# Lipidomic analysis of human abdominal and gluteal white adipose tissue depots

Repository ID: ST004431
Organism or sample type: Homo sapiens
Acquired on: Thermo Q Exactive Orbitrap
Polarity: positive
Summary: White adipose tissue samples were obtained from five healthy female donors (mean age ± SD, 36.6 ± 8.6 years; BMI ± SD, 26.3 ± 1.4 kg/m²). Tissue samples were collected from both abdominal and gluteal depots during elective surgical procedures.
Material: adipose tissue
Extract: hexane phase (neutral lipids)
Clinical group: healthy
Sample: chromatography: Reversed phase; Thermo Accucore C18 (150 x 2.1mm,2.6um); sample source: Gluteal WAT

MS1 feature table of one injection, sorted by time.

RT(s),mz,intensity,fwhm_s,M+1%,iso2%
1147,865.763,4.3e5,13,-,-
1150,995.729,9.4e5,16,-,-
1150,931.701,7.0e5,18,72,-
1150,509.458,6.6e5,13,-,-
1150,552.412,6.5e5,47,-,-
1150,313.274,4.4e5,16,-,-
1150,297.243,3.6e5,18,-,-
1152,295.227,3.4e5,34,-,-
1158,877.802,6.9e5,31,-,-
1170,819.730,1.2e6,13,-,-
1176,919.718,1.4e6,39,-,-
1181,920.723,1.3e6,31,-,-
1186,496.445,7.6e5,21,-,-
1189,552.412,7.9e5,26,-,-
1194,945.712,1.4e6,16,-,-
1194,596.439,6.7e5,18,-,-
1197,312.363,6.5e5,39,-,-
1199,516.427,6.6e5,39,-,-
1199,684.491,5.1e5,24,-,-
1199,394.353,4.9e5,29,-,-
1202,818.725,9.4e5,26,-,-
1202,804.744,9.0e5,26,-,-
1202,251.186,6.5e5,39,-,-
1202,371.316,3.7e5,24,-,-
1202,420.333,3.7e5,10,-,-
1205,907.706,8.0e5,16,-,-
1205,587.505,6.7e5,18,-,-
1205,962.817,5.4e5,13,-,-
1207,509.457,1.1e6,16,-,-
1207,843.745,8.9e5,13,-,-
1207,907.776,6.2e5,16,-,-
1207,438.380,5.8e5,26,-,-
1207,526.432,4.9e5,16,-,-
1207,313.274,3.8e5,18,-,-
1210,933.715,1.1e6,13,-,-
1210,917.757,9.8e5,13,-,-
1210,792.711,7.3e5,16,67,-
1210,452.323,6.7e5,24,-,-
1210,327.382,3.9e5,18,-,-
1210,640.463,3.8e5,24,-,-
